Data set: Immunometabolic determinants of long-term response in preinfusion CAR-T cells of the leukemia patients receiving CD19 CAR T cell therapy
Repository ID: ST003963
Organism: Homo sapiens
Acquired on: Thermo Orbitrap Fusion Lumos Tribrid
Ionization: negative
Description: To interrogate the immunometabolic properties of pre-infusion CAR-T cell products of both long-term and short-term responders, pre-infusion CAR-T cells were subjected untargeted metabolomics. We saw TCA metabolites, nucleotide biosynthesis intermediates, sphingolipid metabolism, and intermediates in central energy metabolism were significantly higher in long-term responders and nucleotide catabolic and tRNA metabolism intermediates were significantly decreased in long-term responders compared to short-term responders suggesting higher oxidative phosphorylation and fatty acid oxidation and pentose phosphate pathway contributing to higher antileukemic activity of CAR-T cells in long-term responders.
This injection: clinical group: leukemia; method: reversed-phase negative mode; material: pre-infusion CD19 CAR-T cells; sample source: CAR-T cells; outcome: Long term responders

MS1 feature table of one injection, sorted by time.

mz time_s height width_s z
438.864 723 6.9e4 2 -
130.937 723 6.7e4 5 -
326.880 723 6.6e4 2 -
193.927 723 6.3e4 5 -
312.858 723 6.0e4 3 -
149.937 723 5.0e4 5 -
323.884 723 4.9e4 3 -
223.909 723 4.9e4 4 -
802.561 724 3.1e5 11 1
452.845 724 2.3e5 3 -
830.592 724 2.2e5 7 1
434.872 724 2.0e5 2 -
202.473 724 1.9e5 4 -
164.928 724 1.7e5 5 -
202.052 724 1.7e5 10 -
118.966 724 1.5e5 3 -
189.932 724 1.5e5 5 -
320.887 724 1.4e5 4 -
850.560 724 1.3e5 11 1
568.362 724 1.2e5 7 1
502.860 724 1.1e5 2 -
319.890 724 1.0e5 3 -
472.813 724 9.6e4 3 -
104.929 724 9.5e4 5 -
747.566 724 9.0e4 7 1
145.942 724 9.0e4 5 -
522.828 724 7.7e4 3 -
852.576 724 7.7e4 11 -
246.887 724 7.3e4 4 -
338.859 724 7.2e4 6 -
361.890 724 5.9e4 4 -
166.925 724 5.8e4 4 -
337.862 724 5.5e4 2 -
278.897 724 5.2e4 2 -
148.939 724 5.2e4 5 -
804.576 724 3.1e5 11 1
826.561 724 2.1e5 15 1
112.999 724 1.5e5 24 -
885.550 724 1.3e5 7 -
230.956 724 1.2e5 5 -
154.974 724 1.1e5 8 -
202.041 724 1.1e5 5 -
362.876 724 1.1e5 8 1
1140.889 724 5.0e4 5 -
170.871 724 4.9e4 13 -
180.974 725 3.2e5 11 1
187.942 725 1.6e5 11 -
256.955 725 1.2e5 6 -
170.833 725 5.1e4 6 -
204.956 726 5.2e4 7 -
206.972 727 2.0e5 18 -
132.868 727 1.2e5 5 -
132.868 730 1.0e5 9 -
134.866 730 8.3e4 12 -
202.058 734 1.1e5 6 -
202.476 734 6.5e4 7 -
117.019 734 8.0e4 49 -
197.964 734 5.3e4 14 -
121.045 736 8.7e4 42 -
111.020 740 8.1e4 19 -
202.090 740 1.9e5 4 -
128.036 740 1.1e5 38 -
125.873 741 1.7e5 5 -
243.900 741 1.5e5 4 -
245.895 741 6.2e4 4 -
265.851 741 5.6e4 33 -
219.846 741 1.7e5 18 -
221.843 741 1.1e5 18 -
119.947 741 5.5e4 16 -
259.816 742 1.0e5 9 -
129.020 742 7.2e4 41 -
257.820 742 3.2e5 8 -
255.823 742 3.0e5 9 -
180.900 742 5.2e4 6 -
209.834 743 3.5e5 6 -
125.873 743 2.6e5 7 -
164.837 743 1.6e5 4 -
119.947 743 9.4e4 3 -
189.870 743 5.4e4 8 -
215.869 744 3.3e5 25 -
179.841 744 2.7e5 5 1
193.816 744 2.4e5 5 -
157.863 744 2.3e5 7 -
217.866 744 2.1e5 24 -
127.870 744 1.7e5 9 -
159.860 744 1.4e5 7 -
201.804 744 1.3e5 5 -
161.850 744 1.1e5 6 -
163.847 744 1.1e5 6 -
201.808 744 1.0e5 4 -
183.835 744 7.9e4 5 -
177.845 744 6.8e4 5 -
441.682 744 4.9e4 3 -
203.843 744 5.0e4 6 -
187.861 745 2.6e5 12 -
189.858 745 1.7e5 10 -
202.099 745 1.0e5 3 -
106.041 745 7.8e4 25 -
159.879 745 5.4e4 10 -
225.927 745 1.7e5 4 -
